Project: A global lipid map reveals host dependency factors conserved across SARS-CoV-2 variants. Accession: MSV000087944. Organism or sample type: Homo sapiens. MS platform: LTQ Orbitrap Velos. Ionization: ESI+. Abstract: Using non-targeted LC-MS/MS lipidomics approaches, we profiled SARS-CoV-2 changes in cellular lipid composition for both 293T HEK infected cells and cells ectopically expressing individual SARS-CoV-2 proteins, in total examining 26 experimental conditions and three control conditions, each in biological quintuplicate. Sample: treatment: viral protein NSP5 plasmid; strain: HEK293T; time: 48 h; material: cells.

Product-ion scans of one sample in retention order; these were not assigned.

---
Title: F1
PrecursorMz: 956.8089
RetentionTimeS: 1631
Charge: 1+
peaks:
  478.3809: 42
  496.4122: 21
  589.6323: 25
  615.4077: 16
  616.5570: 13
  617.5198: 15
  625.3437: 12
  643.6614: 33
  644.6461: 28
  646.9529: 21
  650.7828: 14
  655.5496: 27
  657.4843: 100
  658.6069: 52
  671.7598: 45
  672.5612: 21
  673.6662: 31
  674.7354: 21
  675.5186: 11
  683.6296: 13
  700.6565: 86
  718.0842: 18
  718.7286: 72
  773.9413: 24
  868.8926: 20
  894.8923: 21
  896.6123: 20
  898.1166: 20
  898.7950: 12
  910.8612: 48
  913.9860: 39
  914.9691: 20
  938.0109: 36
  938.9130: 78
  940.0091: 14
  941.5157: 13

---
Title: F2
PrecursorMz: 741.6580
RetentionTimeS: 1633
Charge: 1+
peaks:
  294.3512: 3
  314.9431: 4
  356.3929: 2
  425.3621: 3
  429.4635: 3
  455.4466: 3
  461.2852: 3
  465.5586: 2
  485.4548: 4
  496.4380: 6
  523.9915: 4
  524.6650: 3
  532.3450: 3
  551.5245: 2
  552.5716: 7
  558.5353: 2
  571.2014: 2
  577.5620: 5
  579.7081: 3
  582.2398: 2
  597.6073: 9
  600.8526: 6
  611.8594: 3
  613.8348: 3
  625.5362: 7
  669.7702: 4
  681.2033: 5
  682.4910: 22
  683.6871: 8
  697.5696: 6
  698.3730: 2
  706.1033: 8
  713.6859: 2
  723.7552: 51
  724.7430: 4
  741.6667: 100

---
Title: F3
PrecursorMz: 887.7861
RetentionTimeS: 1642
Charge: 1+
peaks:
  131.0059: 19
  181.1714: 16
  184.0740: 100
  196.9980: 21
  210.7554: 19
  239.7404: 16
  246.8094: 19
  344.6964: 17
  445.1122: 17
  445.1757: 27
  535.3834: 17
  537.4896: 21
  541.1976: 19
  555.8206: 18
  572.9199: 20
  645.4914: 30
  827.7040: 49
  828.6895: 18
  865.0472: 22

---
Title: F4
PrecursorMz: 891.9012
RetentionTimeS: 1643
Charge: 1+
peaks:
  268.3017: 6
  338.3079: 14
  341.3548: 100
  605.6022: 76
  891.8998: 5

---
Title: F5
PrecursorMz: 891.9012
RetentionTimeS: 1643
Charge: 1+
peaks:
  341.6697: 100
  605.7021: 79
  606.3116: 40

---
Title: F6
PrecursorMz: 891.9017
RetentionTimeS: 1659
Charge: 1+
peaks:
  268.3019: 6
  338.3080: 13
  341.3549: 100
  605.6025: 74
  891.9019: 5

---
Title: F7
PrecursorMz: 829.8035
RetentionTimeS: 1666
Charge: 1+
peaks:
  95.0861: 8
  109.1019: 5
  225.2228: 13
  272.2984: 9
  523.4757: 40
  570.5512: 100

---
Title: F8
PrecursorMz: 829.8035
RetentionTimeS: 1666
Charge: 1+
peaks:
  523.1190: 5
  523.7620: 100
  569.7675: 17
  570.5748: 99
  571.1940: 71
  812.6772: 9

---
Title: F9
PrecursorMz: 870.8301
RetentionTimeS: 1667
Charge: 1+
peaks:
  229.2072: 17
  261.2483: 31
  312.1880: 11
  436.9687: 20
  526.5942: 39
  540.4346: 29
  541.4938: 76
  543.7653: 18
  546.5200: 21
  549.5524: 39
  553.8425: 100
  561.6954: 16
  564.5125: 12
  569.8770: 22
  579.6934: 24
  582.5118: 25
  588.2291: 14
  596.1595: 27
  597.6461: 82
  601.6228: 30
  603.7508: 18
  614.6674: 38
  620.5148: 46
  630.5280: 26
  632.7639: 23
  703.8117: 24
  726.9464: 12
  744.8030: 40
  746.8483: 33
  784.0352: 12
  794.5405: 44
  805.9581: 11
  812.9457: 94
  851.9764: 49
  853.0149: 78
  853.7085: 20

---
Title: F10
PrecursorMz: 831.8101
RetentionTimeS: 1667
peaks:
  95.0861: 4
  225.2230: 7
  226.2259: 6
  272.2982: 5
  273.3013: 5
  523.4745: 13
  524.4785: 32
  525.4818: 36
  570.5498: 22
  571.5542: 88
  572.5573: 100

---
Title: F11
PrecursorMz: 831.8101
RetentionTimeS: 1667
peaks:
  523.4835: 10
  524.4920: 28
  525.4835: 20
  570.5900: 38
  571.5795: 100
  572.5499: 90
  575.4808: 6
  603.5174: 5
  813.7639: 6
  814.7096: 7

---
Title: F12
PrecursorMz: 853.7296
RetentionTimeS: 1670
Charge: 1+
peaks:
  549.5096: 9
  571.6520: 100
  572.4885: 9
  575.4967: 5
  577.5521: 6
  597.5052: 45
  598.5098: 7
  599.4967: 42
  600.4699: 6
  625.5059: 18
  853.7233: 53

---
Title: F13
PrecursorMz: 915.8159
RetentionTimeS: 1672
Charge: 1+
peaks:
  101.0908: 13
  184.0743: 27
  207.1008: 12
  238.2266: 11
  341.3549: 100
  407.3072: 12
  587.9143: 19
  629.5994: 55
  633.5585: 16
  648.5842: 14
  659.5624: 24
  740.3659: 20
  790.2958: 15

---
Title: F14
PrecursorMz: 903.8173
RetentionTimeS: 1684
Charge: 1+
peaks:
  232.2806: 5
  290.2767: 5
  553.5886: 5
  577.6848: 12
  578.6259: 7
  579.8116: 6
  580.7495: 7
  600.7646: 5
  601.8231: 6
  602.6534: 8
  603.7843: 10
  604.6418: 14
  605.6802: 5
  606.7997: 14
  619.8360: 7
  628.7153: 5
  629.7047: 7
  630.6512: 11
  647.7329: 9
  649.5541: 12
  868.8408: 10
  885.4395: 6
  886.8876: 100

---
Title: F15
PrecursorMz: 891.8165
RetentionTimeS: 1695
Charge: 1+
peaks:
  268.3014: 6
  338.3076: 13
  341.3546: 100
  605.6016: 77

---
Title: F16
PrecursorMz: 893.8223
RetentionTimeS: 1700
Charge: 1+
peaks:
  268.3019: 7
  338.3070: 6
  339.3119: 7
  340.3207: 7
  341.3547: 100
  342.3582: 51
  343.3620: 14
  605.6013: 10
  606.6053: 35
  607.6125: 75

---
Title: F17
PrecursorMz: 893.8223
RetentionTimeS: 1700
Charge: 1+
peaks:
  268.2684: 6
  341.3356: 80
  342.3811: 46
  343.2950: 9
  592.5039: 9
  593.4987: 10
  594.5995: 11
  605.6926: 46
  606.6155: 100
  607.5923: 87

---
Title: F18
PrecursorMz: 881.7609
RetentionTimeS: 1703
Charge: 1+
peaks:
  573.5789: 4
  575.5441: 5
  577.5724: 12
  597.5495: 44
  599.5182: 100
  600.5725: 5
  601.5463: 16
  603.5669: 9
  625.5530: 76
  626.5579: 4
  627.5670: 20
  881.7529: 100

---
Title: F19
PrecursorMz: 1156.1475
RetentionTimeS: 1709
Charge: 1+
peaks:
  268.3017: 9
  338.3076: 23
  339.3109: 5
  605.6020: 100
  606.6050: 53

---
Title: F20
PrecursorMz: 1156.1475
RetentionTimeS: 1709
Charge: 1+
peaks:
  338.3776: 13
  605.5407: 68
  606.1533: 100
  1138.1262: 10

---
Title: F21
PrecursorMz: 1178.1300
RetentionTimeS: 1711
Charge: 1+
peaks:
  130.9041: 5
  131.0155: 4
  131.1269: 1
  840.8303: 1
  1160.1204: 1
  1178.1305: 100

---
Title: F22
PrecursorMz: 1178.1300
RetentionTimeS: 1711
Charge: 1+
peaks:
  840.9930: 81
  841.9139: 38
  1160.3527: 100
  1161.3988: 87

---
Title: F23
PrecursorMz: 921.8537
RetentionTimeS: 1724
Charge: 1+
peaks:
  379.4075: 8
  391.4565: 10
  397.3398: 12
  427.4393: 11
  562.8204: 8
  563.6813: 56
  565.6953: 7
  583.6354: 10
  591.6951: 10
  592.8911: 14
  599.5746: 7
  601.4944: 21
  604.7150: 14
  607.9628: 12
  611.6942: 23
  613.5933: 12
  617.6799: 19
  620.7529: 12
  627.7523: 15
  629.6689: 27
  634.7052: 41
  635.7396: 79
  637.5967: 100
  639.6619: 76
  641.6221: 12
  643.7921: 9
  651.7007: 30
  654.7880: 7
  665.7881: 62
  667.6602: 10
  679.9991: 59
  681.5468: 21
  821.8925: 8
  833.6253: 20
  837.8624: 7
  904.0444: 50

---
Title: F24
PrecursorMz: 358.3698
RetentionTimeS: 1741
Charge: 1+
peaks:
  118.0308: 5
  270.3006: 4
  272.2672: 15
  339.4183: 100

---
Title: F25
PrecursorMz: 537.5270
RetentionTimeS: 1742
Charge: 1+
peaks:
  99.1092: 22
  113.1141: 21
  123.1046: 10
  127.1311: 20
  137.1755: 5
  141.1071: 29
  151.1741: 4
  155.0870: 27
  169.1425: 28
  183.2097: 15
  211.2444: 6
  239.2543: 19
  263.2599: 46
  281.2157: 100
  282.1587: 4
  297.2896: 43
  519.2421: 7

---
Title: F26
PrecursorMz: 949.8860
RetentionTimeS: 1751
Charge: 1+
peaks:
  101.0155: 38
  140.9381: 41
  166.9757: 48
  199.1637: 42
  205.9542: 39
  330.3391: 46
  338.8966: 48
  341.2882: 45
  341.3550: 100
  395.4432: 42
  399.3622: 93
  436.4977: 40
  580.5324: 48
  605.6002: 63
  625.6347: 46
  657.0148: 44
  754.8590: 44
  813.4671: 45
  905.1749: 43
  920.0005: 45
  937.0892: 45

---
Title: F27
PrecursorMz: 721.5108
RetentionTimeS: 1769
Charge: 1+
peaks:
  184.0803: 100
  192.9194: 9
  221.2287: 14
  273.2009: 10
  311.2505: 10
  343.2444: 11
  359.4361: 13
  364.2838: 9
  372.3719: 10
  397.3176: 26
  423.4974: 9
  465.2558: 24
  483.1080: 9
  489.3970: 8
  495.4169: 12
  539.3627: 9
  545.3140: 19
  555.1859: 9
  562.5806: 14
  576.6135: 12
  593.4628: 13
  605.1689: 40
  634.6875: 16
  639.5387: 21
  659.9963: 26
  661.4246: 57
  663.5039: 48
  670.6542: 11
  675.7263: 10
  677.2710: 37
  684.2311: 19
  693.1241: 15
  702.8518: 69
  703.6605: 57
  704.5080: 12
  708.2723: 10

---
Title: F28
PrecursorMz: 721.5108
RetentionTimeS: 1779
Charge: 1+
peaks:
  184.0410: 84
  185.0335: 21
  215.0660: 18
  279.1624: 16
  309.3441: 15
  338.3573: 25
  340.6642: 31
  357.1960: 15
  364.2907: 21
  397.2496: 43
  401.2994: 19
  411.2001: 17
  436.8312: 19
  440.2937: 16
  475.4433: 18
  533.3716: 14
  574.5231: 14
  595.3313: 32
  597.6016: 46
  609.3728: 15
  618.4666: 25
  623.5379: 18
  629.5024: 19
  638.4414: 19
  639.4652: 72
  645.3721: 16
  652.7809: 44
  658.6299: 21
  659.6020: 18
  661.6043: 65
  663.1946: 39
  678.6228: 31
  685.5099: 33
  702.8178: 48
  703.6191: 100
  704.4716: 24

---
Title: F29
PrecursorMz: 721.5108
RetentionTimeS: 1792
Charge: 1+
peaks:
  184.1336: 79
  223.1698: 19
  339.3998: 20
  357.3807: 25
  361.2198: 22
  385.0084: 14
  397.4619: 41
  437.4239: 30
  477.5247: 17
  492.4514: 16
  493.4195: 23
  505.7523: 22
  541.5411: 25
  550.7892: 15
  554.4019: 22
  561.5958: 17
  562.3145: 21
  568.6792: 19
  577.4705: 15
  581.5052: 23
  585.4515: 24
  591.3233: 15
  597.4612: 79
  603.4302: 14
  607.3846: 35
  633.6404: 29
  634.5533: 20
  636.1115: 26
  639.5237: 57
  650.6520: 17
  661.5506: 44
  663.6583: 59
  673.2614: 22
  685.6933: 21
  702.6375: 99
  703.6707: 100

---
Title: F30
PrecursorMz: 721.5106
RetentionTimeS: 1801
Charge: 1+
peaks:
  184.0810: 66
  185.1233: 15
  343.1537: 12
  350.0255: 15
  363.0739: 10
  373.4164: 17
  385.1900: 13
  387.3828: 11
  396.2239: 13
  397.3005: 84
  454.2727: 20
  468.3610: 17
  482.8351: 11
  512.4373: 10
  513.4077: 22
  576.6299: 15
  581.4758: 22
  595.3474: 11
  597.5818: 52
  622.5976: 18
  631.5754: 11
  636.1219: 20
  637.9310: 11
  639.2010: 64
  640.1219: 15
  649.9816: 21
  653.3119: 49
  661.2279: 23
  662.4141: 22
  663.5163: 70
  673.2786: 11
  687.9327: 12
  691.4377: 18
  702.6205: 40
  703.7090: 100
  704.5997: 17

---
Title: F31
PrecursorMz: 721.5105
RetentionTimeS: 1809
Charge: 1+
peaks:
  183.9766: 31
  292.0910: 11
  349.1412: 11
  353.3153: 16
  356.3985: 16
  357.2710: 11
  363.3383: 10
  365.2920: 12
  373.0869: 10
  382.4155: 19
  385.1296: 14
  397.3167: 28
  465.3856: 14
  472.9237: 19
  478.4342: 14
  502.8884: 24
  533.6188: 11
  551.5464: 14
  575.9259: 17
  576.9365: 14
  579.2349: 13
  581.2754: 20
  597.5103: 27
  603.0806: 19
  605.0829: 21
  623.9464: 17
  625.5127: 11
  633.5643: 15
  637.8472: 10
  639.2515: 44
  653.1816: 19
  661.2339: 56
  663.4890: 100
  703.2899: 17
  703.9196: 48
  704.6135: 17

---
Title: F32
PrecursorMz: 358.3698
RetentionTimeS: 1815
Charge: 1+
peaks:
  161.1437: 5
  267.3267: 6
  299.2410: 10
  322.3126: 6
  339.3941: 67
  340.3536: 100
  341.3174: 10
  342.2700: 7

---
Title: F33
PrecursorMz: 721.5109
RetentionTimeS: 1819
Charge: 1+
peaks:
  184.0754: 71
  253.2469: 20
  292.3367: 12
  337.3817: 12
  352.3106: 12
  367.1698: 14
  397.3936: 100
  414.9717: 21
  475.4791: 13
  508.6704: 16
  519.5654: 29
  529.5866: 12
  533.5494: 15
  571.1844: 41
  574.7018: 14
  579.7808: 23
  581.4097: 60
  597.7356: 12
  601.6096: 12
  605.4586: 27
  621.2202: 14
  623.0474: 21
  623.9763: 16
  636.5628: 65
  638.6713: 24
  639.4045: 25
  647.5587: 13
  653.1618: 39
  660.2982: 18
  661.5272: 57
  662.7898: 59
  663.5903: 83
  680.9062: 15
  702.6124: 48
  703.8011: 81
  704.5748: 17

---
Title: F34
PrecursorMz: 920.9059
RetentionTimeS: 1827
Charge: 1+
peaks:
  265.1732: 36
  342.3224: 57
  369.0803: 36
  612.3589: 37
  618.6605: 19
  619.5703: 35
  630.7156: 16
  633.5912: 53
  634.7671: 18
  635.3785: 17
  640.5189: 77
  649.5815: 23
  663.3516: 16
  664.5652: 40
  668.3947: 76
  670.5667: 20
  693.6014: 18
  713.8660: 26
  735.7855: 17
  756.9463: 50
  782.4442: 35
  788.9075: 28
  793.1641: 27
  796.9988: 24
  807.0316: 22
  808.8606: 27
  838.9398: 58
  844.7147: 16
  853.3305: 27
  861.2415: 32
  861.9025: 42
  863.6190: 38
  884.3508: 16
  893.8204: 23
  902.8345: 100
  903.7644: 17

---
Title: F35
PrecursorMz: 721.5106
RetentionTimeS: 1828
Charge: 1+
peaks:
  184.2337: 100
  184.9836: 14
  353.3482: 17
  366.4168: 38
  382.4080: 23
  385.2749: 17
  392.1868: 15
  397.4188: 84
  441.5093: 13
  477.3567: 19
  492.4343: 18
  514.4332: 16
  531.3840: 14
  533.4459: 20
  545.4265: 13
  556.2557: 13
  570.6661: 15
  571.4770: 28
  580.8341: 14
  591.6165: 14
  597.6063: 15
  616.8510: 31
  623.8945: 15
  635.2297: 15
  636.4419: 24
  639.2783: 54
  651.2052: 29
  653.4734: 15
  660.6727: 47
  661.4942: 37
  662.6998: 30
  663.6661: 99
  681.6251: 13
  692.5359: 14
  703.7053: 52
  704.6942: 20

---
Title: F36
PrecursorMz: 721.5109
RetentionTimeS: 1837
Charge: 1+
peaks:
  184.0851: 39
  185.0276: 21
  324.3134: 13
  370.2034: 13
  407.4555: 15
  437.2270: 11
  464.4031: 32
  465.5132: 13
  477.3831: 9
  507.5084: 16
  529.6361: 10
  557.5179: 21
  565.5781: 10
  573.6744: 20
  574.6013: 9
  578.0859: 15
  580.7230: 17
  581.4630: 22
  585.2851: 11
  597.5364: 39
  601.5354: 26
  605.3419: 14
  608.6861: 15
  623.4883: 16
  633.4952: 17
  636.4413: 25
  639.2805: 100
  647.6242: 11
  652.8754: 52
  653.6069: 15
  660.7778: 17
  663.5493: 67
  665.5945: 15
  683.4073: 18
  702.6138: 26
  703.6835: 44

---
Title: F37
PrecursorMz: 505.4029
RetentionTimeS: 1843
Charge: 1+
peaks:
  217.1031: 6
  253.0393: 10
  255.2433: 6
  306.2853: 10
  314.2415: 10
  325.9782: 8
  345.1957: 8
  347.3293: 7
  354.3869: 6
  371.7245: 18
  379.1214: 9
  381.3756: 6
  401.1817: 11
  403.3827: 6
  406.4157: 12
  414.3165: 6
  417.1841: 10
  420.1330: 12
  423.0431: 40
  429.1573: 11
  431.3472: 24
  433.0153: 12
  437.1033: 23
  444.5311: 15
  445.4556: 26
  446.2259: 20
  447.2856: 41
  449.5151: 6
  462.4516: 11
  463.2894: 7
  469.4140: 13
  470.5278: 19
  474.6544: 7
  487.4168: 100
  488.3175: 57
  489.2116: 9

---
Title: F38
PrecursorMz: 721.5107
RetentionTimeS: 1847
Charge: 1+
peaks:
  184.1886: 100
  260.2113: 9
  343.2543: 11
  362.4191: 9
  365.3044: 16
  394.3543: 8
  397.2794: 78
  403.3610: 9
  437.2487: 21
  463.4399: 10
  495.4716: 14
  517.4543: 8
  538.5723: 9
  556.3159: 12
  562.5648: 12
  570.4084: 13
  575.4980: 9
  579.2383: 8
  581.7526: 14
  597.6594: 13
  615.2933: 21
  623.8392: 8
  630.5088: 9
  636.5872: 14
  639.4558: 25
  640.1875: 9
  653.2860: 55
  659.8900: 8
  660.8888: 14
  661.5927: 74
  663.6345: 60
  668.6223: 10
  685.7351: 31
  702.6951: 38
  703.7408: 92
  704.5814: 34

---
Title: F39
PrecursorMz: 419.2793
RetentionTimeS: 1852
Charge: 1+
peaks:
  127.1398: 8
  255.0783: 71
  268.9672: 100
  275.1535: 16
  293.1824: 8
  301.2880: 4
  337.2469: 19
  345.2553: 4
  351.0811: 9
  359.3050: 13
  361.1356: 5
  363.3454: 4
  371.1867: 5
  401.4688: 25
  402.4707: 6

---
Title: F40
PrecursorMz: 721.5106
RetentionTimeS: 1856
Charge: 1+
peaks:
  184.0639: 33
  327.1087: 11
  354.2532: 11
  357.2435: 11
  365.2824: 13
  396.3643: 19
  397.3101: 20
  409.8515: 14
  437.2263: 23
  442.9517: 17
  466.4338: 16
  471.3433: 12
  505.1941: 12
  533.4330: 12
  539.7576: 18
  562.5728: 19
  579.3185: 19
  581.6829: 17
  593.2880: 25
  594.4037: 12
  597.5161: 13
  623.5614: 22
  636.2619: 23
  637.1787: 13
  638.7612: 27
  639.7565: 15
  652.9132: 25
  661.4230: 40
  662.8528: 33
  663.4662: 64
  675.3929: 12
  677.1355: 17
  678.4851: 13
  679.4905: 18
  702.1152: 20
  703.7725: 100
